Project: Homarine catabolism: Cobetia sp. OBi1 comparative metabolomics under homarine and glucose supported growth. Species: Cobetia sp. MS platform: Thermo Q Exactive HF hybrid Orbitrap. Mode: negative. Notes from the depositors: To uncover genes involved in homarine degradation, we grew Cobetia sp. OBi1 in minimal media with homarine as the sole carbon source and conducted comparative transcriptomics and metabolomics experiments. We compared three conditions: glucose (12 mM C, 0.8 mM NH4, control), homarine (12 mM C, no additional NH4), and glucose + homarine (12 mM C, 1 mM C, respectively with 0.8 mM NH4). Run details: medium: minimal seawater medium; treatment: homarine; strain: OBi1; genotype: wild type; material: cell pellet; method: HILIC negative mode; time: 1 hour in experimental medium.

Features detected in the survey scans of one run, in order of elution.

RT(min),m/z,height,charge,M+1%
11.36,107.043,2.1e5,-,-
11.36,361.102,9.9e4,-,-
11.36,157.011,8.6e4,-,-
11.36,187.062,8.0e4,-,-
11.36,164.046,5.7e4,-,-
11.36,93.019,5.5e4,-,-
11.36,108.055,4.6e4,-,-
11.36,201.078,4.4e4,-,-
11.36,94.037,3.6e4,-,-
11.36,215.082,3.0e4,-,-
11.38,316.084,7.3e4,-,-
11.38,171.138,4.7e4,-,-
11.40,146.012,9.0e4,-,-
11.40,487.364,7.0e4,-,-
11.40,311.169,4.2e4,-,-
11.40,91.039,4.2e4,-,-
11.40,484.116,3.6e4,-,-
11.40,177.033,3.3e4,-,-
11.41,61.027,9.6e4,-,-
11.41,245.971,6.1e4,-,-
11.41,145.589,5.1e4,-,-
11.41,146.503,4.8e4,-,-
11.41,337.051,3.9e4,-,-
11.43,61.998,1.3e5,-,-
11.43,129.018,9.6e4,-,-
11.43,326.109,7.0e4,-,-
11.44,74.023,2.4e5,-,-
11.44,147.042,2.0e5,-,-
11.44,337.063,1.5e5,-,-
11.44,293.099,1.3e5,-,-
11.44,568.205,9.6e4,-,-
11.44,331.055,6.7e4,-,-
11.44,173.046,6.0e4,-,-
11.44,329.030,5.2e4,-,-
11.44,98.035,4.9e4,-,-
11.44,488.162,4.1e4,-,-
11.44,175.018,3.6e4,-,-
11.46,114.935,2.0e5,-,-
11.46,397.988,1.5e5,-,-
11.46,186.025,6.6e4,-,-
11.47,182.963,4.9e4,-,-
11.47,487.345,4.1e4,-,-
11.49,131.035,1.9e5,-,-
11.49,122.035,1.6e5,-,-
11.49,158.046,3.8e4,-,-
11.50,101.034,5.0e4,-,-
11.50,94.997,3.6e4,-,-
11.52,499.199,1.4e5,-,-
11.52,341.109,7.8e4,-,-
11.52,140.045,3.0e4,-,-
11.54,355.153,9.3e4,-,-
11.54,164.011,6.6e4,-,-
11.54,391.123,6.6e4,-,-
11.54,114.055,4.2e4,-,-
11.54,243.099,3.2e4,-,-
11.55,389.126,1.9e5,-,-
11.55,429.125,1.0e5,-,-
11.55,266.940,4.1e4,-,-
11.55,110.024,4.0e4,-,-
11.55,415.141,4.0e4,-,-
11.57,114.935,1.9e5,-,-
11.57,399.154,1.6e5,-,-
11.57,522.184,9.7e4,-,-
11.57,100.039,8.8e4,-,-
11.57,173.092,6.2e4,-,-
11.57,318.020,5.8e4,-,-
11.57,465.142,5.5e4,-,-
11.57,341.993,4.6e4,-,-
11.57,300.980,3.9e4,-,-
11.58,416.145,1.7e5,-,-
11.58,78.958,1.3e5,-,-
11.58,215.032,6.5e4,-,-
11.58,95.984,5.1e4,-,-
11.58,227.067,4.9e4,-,-
11.58,208.019,4.0e4,-,-
11.60,110.984,2.8e5,-,-
11.60,61.002,1.3e5,-,-
11.62,225.089,4.6e4,-,-
11.62,183.067,3.6e4,-,-
11.63,126.904,2.7e5,-,-
11.63,375.131,1.4e5,-,-
11.63,61.017,9.9e4,-,-
11.65,160.061,1.1e5,-,-
11.65,212.131,8.1e4,-,-
11.65,61.027,6.3e4,-,-
11.65,382.100,5.1e4,-,-
11.65,185.083,3.6e4,-,-
11.65,167.057,3.2e4,-,-
11.67,486.186,7.8e4,-,-
11.67,104.024,3.9e4,-,-
11.68,122.035,1.5e5,-,-
11.68,210.931,9.3e4,-,-
11.68,61.008,4.2e4,-,-
11.68,91.058,3.3e4,-,-
11.72,195.051,3.6e4,-,-
11.72,327.977,3.6e4,-,-
11.72,239.140,3.4e4,-,-
11.72,131.082,3.2e4,-,-
11.73,214.081,2.4e5,-,-
11.73,155.946,1.4e5,-,-
11.73,154.011,1.1e5,-,-
11.73,305.995,8.7e4,-,-
11.73,383.973,4.8e4,-,-
11.73,123.019,4.1e4,-,-
11.73,218.963,3.9e4,-,-
11.73,120.019,3.2e4,-,-
11.75,156.943,8.4e4,-,-
11.75,143.034,5.4e4,-,-
11.75,332.884,4.4e4,-,-
11.75,76.990,3.2e4,-,-
11.76,212.017,7.8e4,-,-
11.76,93.019,3.4e4,-,-
11.78,235.953,2.0e5,-,-
11.78,98.060,1.1e5,-,-
11.78,272.883,4.5e4,-,-
11.80,122.035,1.3e5,-,-
11.80,61.036,5.0e4,-,-
11.80,111.007,4.7e4,-,-
11.80,210.078,4.1e4,-,-
11.80,208.022,3.7e4,-,-
11.80,200.093,3.3e4,-,-
11.81,174.954,3.0e5,-,-
11.81,134.972,5.7e4,-,-
11.81,94.997,4.6e4,-,-
11.81,316.016,4.2e4,-,-
11.81,134.960,3.1e4,-,-
11.83,208.934,2.5e5,-,-
11.83,61.017,1.4e5,-,-
11.83,286.912,1.1e5,-,-
11.83,239.016,9.1e4,-,-
11.83,311.902,6.0e4,-,-
11.83,116.958,4.1e4,-,-
11.83,61.009,4.0e4,-,-
11.83,174.088,3.9e4,-,-
11.83,212.237,3.2e4,-,-
11.83,378.026,3.1e4,-,-
11.83,227.057,3.1e4,-,-
11.85,211.001,1.0e5,-,-
11.85,290.068,6.5e4,-,-
11.85,227.070,4.3e4,-,-
11.85,288.909,4.0e4,-,-
11.85,312.899,3.6e4,-,-
11.87,74.993,1.5e5,-,-
11.87,313.931,8.9e4,-,-
11.87,212.018,7.5e4,-,-
11.87,234.921,6.0e4,-,-
11.87,94.962,4.5e4,-,-
11.87,215.082,3.8e4,-,-
11.87,159.029,3.2e4,-,-
11.87,98.035,3.2e4,-,-
11.88,176.928,4.3e4,-,-
11.90,94.996,4.0e4,-,-
11.92,131.035,2.7e5,-,-
11.92,214.081,2.4e5,-,-
11.92,124.050,1.1e5,-,-
11.92,107.037,4.9e4,-,-
11.92,108.038,4.2e4,-,-
11.92,164.082,4.1e4,-,-
11.92,166.061,3.8e4,-,-
11.92,120.019,3.3e4,-,-
11.92,201.077,2.9e4,-,-
11.93,310.902,2.4e5,-,-
11.93,159.067,1.6e5,-,-
11.93,292.891,1.2e5,-,-
11.93,90.009,1.1e5,-,-
11.93,233.924,8.0e4,-,-
11.93,161.082,5.5e4,-,-
11.93,225.089,4.5e4,-,-
11.93,154.061,3.9e4,-,-
11.93,183.067,3.8e4,-,-
11.93,135.067,3.4e4,-,-
11.93,185.083,3.2e4,-,-
11.93,174.078,3.0e4,-,-
11.95,194.939,2.8e5,-,-
11.95,113.023,9.8e4,-,-
11.95,429.125,8.8e4,-,-
11.95,252.930,4.5e4,-,-
11.95,117.091,3.0e4,-,-
11.98,210.913,3.1e4,-,-
11.98,175.024,3.0e4,-,-
12.00,192.988,5.9e4,-,-
12.00,160.948,3.8e4,-,-
12.00,158.046,3.4e4,-,-
12.00,154.086,2.9e4,-,-
12.04,134.046,8.6e4,-,-
12.04,94.997,4.0e4,-,-
12.07,245.114,9.5e4,-,-
12.07,143.025,5.0e4,-,-
12.07,195.939,3.9e4,-,-
12.07,221.154,3.1e4,-,-
12.09,103.039,1.6e5,-,-
12.09,336.898,5.2e4,-,-
12.09,228.932,4.5e4,-,-
12.09,80.973,4.1e4,-,-
12.11,102.026,1.9e5,-,-
12.11,120.037,1.8e5,-,-
12.13,99.008,1.8e5,-,-
12.13,209.023,3.2e4,-,-
12.14,114.935,2.0e5,-,-
12.16,192.997,1.4e5,-,-
12.16,61.027,6.7e4,-,-
12.16,300.904,4.3e4,-,-
12.16,258.081,3.3e4,-,-
12.18,210.059,3.1e5,-,-
12.18,141.000,2.9e5,-,-
12.18,316.045,2.4e5,-,-
12.18,144.974,1.3e5,-,-
12.18,146.024,1.2e5,-,-
12.18,93.019,1.1e5,-,-
12.18,283.638,1.1e5,-,-
12.18,61.003,5.5e4,-,-
12.18,63.961,4.2e4,-,-
12.18,348.870,3.9e4,-,-
12.18,182.027,3.7e4,-,-
12.18,167.996,3.6e4,-,-
12.18,227.057,3.2e4,-,-
12.20,157.122,1.4e5,-,-
12.20,212.018,9.0e4,-,-
12.20,212.133,8.3e4,-,-
12.20,68.024,6.5e4,-,-
12.20,123.019,5.4e4,-,-
12.20,232.990,4.7e4,-,-
12.20,146.096,4.7e4,-,-
12.20,146.054,4.2e4,-,-
12.20,120.030,4.1e4,-,-
12.20,231.098,4.0e4,-,-
12.20,78.958,3.6e4,-,-
12.20,116.034,3.5e4,-,-
12.20,537.113,3.2e4,-,-
12.21,122.035,1.7e5,-,-
12.21,170.009,1.3e5,-,-
12.21,124.050,1.3e5,-,-
12.21,76.987,1.2e5,-,-
12.21,76.003,9.8e4,-,-
12.21,125.035,9.6e4,-,-
12.21,67.029,9.3e4,-,-
12.21,100.003,8.6e4,-,-
12.21,235.121,5.0e4,-,-
12.21,138.030,4.4e4,-,-
12.21,94.003,3.7e4,-,-
12.21,323.028,3.3e4,-,-
12.23,127.050,5.9e4,-,-
12.23,227.066,5.3e4,-,-
12.23,215.082,4.2e4,-,-
12.23,139.974,4.1e4,-,-
12.23,318.979,4.0e4,-,-
12.23,168.990,3.6e4,-,-
12.23,61.009,3.4e4,-,-
12.23,111.008,3.1e4,-,-
12.25,276.988,8.3e4,-,-
12.25,166.995,6.0e4,-,-
12.25,93.000,5.3e4,-,-
12.25,178.071,4.6e4,-,-
12.25,127.014,4.2e4,-,-
12.25,167.057,3.6e4,-,-
12.27,129.055,4.6e4,-,-
12.28,114.935,2.2e5,-,-
12.28,423.030,3.3e4,-,-
12.30,112.039,5.0e4,-,-
12.30,351.143,3.9e4,-,-
12.30,99.925,3.7e4,-,-
12.32,95.024,2.0e5,-,-
12.32,177.077,1.2e5,-,-
12.32,88.987,1.1e5,-,-
12.32,198.078,8.5e4,-,-
12.32,84.019,7.4e4,-,-
12.32,161.082,6.1e4,-,-
12.32,104.024,5.3e4,-,-
12.32,120.019,5.1e4,-,-
12.32,225.089,4.9e4,-,-
12.32,140.045,4.8e4,-,-
12.32,164.046,4.6e4,-,-
12.32,203.093,4.5e4,-,-
12.32,128.009,4.4e4,-,-
12.32,165.077,4.0e4,-,-
12.32,156.996,3.7e4,-,-
12.32,135.035,3.6e4,-,-
12.32,78.972,3.2e4,-,-
12.33,148.051,2.6e5,-,-
12.33,171.067,2.0e5,-,-
12.33,186.078,1.4e5,-,-
12.33,144.056,1.1e5,-,-
12.33,200.093,6.0e4,-,-
12.33,129.038,3.6e4,-,-
12.35,130.040,2.8e5,-,-
12.35,118.040,2.4e5,-,-
12.35,157.051,2.3e5,-,-
12.35,122.035,2.3e5,-,-
12.35,150.066,2.0e5,-,-
12.35,121.051,1.9e5,-,-
12.35,133.051,1.8e5,-,-
12.35,107.024,1.5e5,-,-
12.35,175.062,1.5e5,-,-
12.35,389.126,1.4e5,-,-
12.35,93.008,1.3e5,-,-
12.35,162.066,1.2e5,-,-
12.35,172.062,1.0e5,-,-
12.35,121.040,1.0e5,-,-
12.35,189.077,1.0e5,-,-
12.35,133.040,9.2e4,-,-
12.35,149.046,9.0e4,-,-
12.35,146.071,9.0e4,-,-
12.35,399.154,6.9e4,-,-
12.35,160.051,6.8e4,-,-
12.35,173.046,6.8e4,-,-
12.35,134.071,6.5e4,-,-
12.35,216.089,6.3e4,-,-
12.35,119.024,6.3e4,-,-
12.35,108.055,6.3e4,-,-
12.35,190.073,6.2e4,-,-
12.35,61.036,5.6e4,-,-
12.35,164.082,5.6e4,-,-
12.35,119.060,5.5e4,-,-
12.35,183.067,5.4e4,-,-
12.35,158.046,5.3e4,-,-
12.35,201.078,5.2e4,-,-
12.35,108.038,4.9e4,-,-
12.35,140.993,4.9e4,-,-
12.35,135.067,4.9e4,-,-
12.35,374.127,4.6e4,-,-
12.35,185.082,4.0e4,-,-
12.35,166.061,3.5e4,-,-
12.37,61.001,3.0e5,-,-
12.37,111.019,9.9e4,-,-
12.37,355.153,9.4e4,-,-
12.37,116.024,8.4e4,-,-
12.37,473.082,7.6e4,-,-
12.37,459.114,7.2e4,-,-
12.37,415.141,5.3e4,-,-
12.37,397.113,5.0e4,-,-
12.37,391.123,4.4e4,-,-
12.37,707.306,3.9e4,-,-
12.37,94.997,3.4e4,-,-
12.37,96.019,3.3e4,-,-
12.37,153.030,3.0e4,-,-
12.39,90.009,2.0e5,-,-
12.39,202.073,5.8e4,-,-
12.39,89.013,5.3e4,-,-
12.39,415.111,4.2e4,-,-
12.39,210.078,3.7e4,-,-
12.40,61.998,1.2e5,-,-
12.40,182.963,4.2e4,-,-
12.40,158.071,3.7e4,-,-
12.40,123.008,3.7e4,-,-
12.40,481.096,3.3e4,-,-
12.40,112.003,3.2e4,-,-
12.42,185.010,3.0e4,-,-
12.44,154.061,3.8e4,-,-
12.46,114.935,1.7e5,-,-
12.46,103.998,8.5e4,-,-
12.46,227.067,5.1e4,-,-
12.46,346.872,4.7e4,-,-
12.47,122.035,1.5e5,-,-
12.47,368.052,1.2e5,-,-
12.47,326.091,9.9e4,-,-
12.47,93.019,5.0e4,-,-
12.47,239.140,3.9e4,-,-
12.47,93.045,3.0e4,-,-
12.49,185.003,5.6e4,-,-
12.49,341.109,3.9e4,-,-
12.53,243.027,9.8e4,-,-
12.53,116.034,4.0e4,-,-
12.53,212.937,3.1e4,-,-
12.53,162.078,3.1e4,-,-
12.54,105.935,1.4e5,-,-
12.54,300.904,4.2e4,-,-
12.54,91.039,4.0e4,-,-
12.56,129.091,9.1e4,-,-
12.56,181.013,3.8e4,-,-
12.58,103.002,2.1e5,-,-
12.58,125.899,1.4e5,-,-
12.58,234.932,9.6e4,-,-
12.58,195.939,3.3e4,-,-
12.58,198.954,3.2e4,-,-
12.60,140.965,8.1e4,-,-
12.60,188.939,7.2e4,-,-
12.60,99.044,3.5e4,-,-
12.60,92.032,3.1e4,-,-
12.62,229.011,1.2e5,-,-
12.62,212.017,7.1e4,-,-
12.62,82.005,4.8e4,-,-
12.62,252.930,3.1e4,-,-
12.63,122.024,1.0e5,-,-
12.63,169.097,3.4e4,-,-
12.67,215.082,2.9e4,-,-
12.69,336.899,6.2e4,-,-
12.69,98.955,3.3e4,-,-
12.70,212.133,6.0e4,-,-
12.70,337.000,4.5e4,-,-
12.72,258.038,4.1e4,-,-
12.72,276.932,3.1e4,-,-
12.74,142.050,7.3e4,-,-
12.78,61.001,3.0e5,-,-
12.79,152.985,4.7e4,-,-
12.79,102.018,3.0e4,-,-
12.81,122.035,1.6e5,-,-
12.81,152.046,5.8e4,-,-
12.81,174.066,4.2e4,-,-
12.81,78.966,3.7e4,-,-
12.81,146.054,3.6e4,-,-
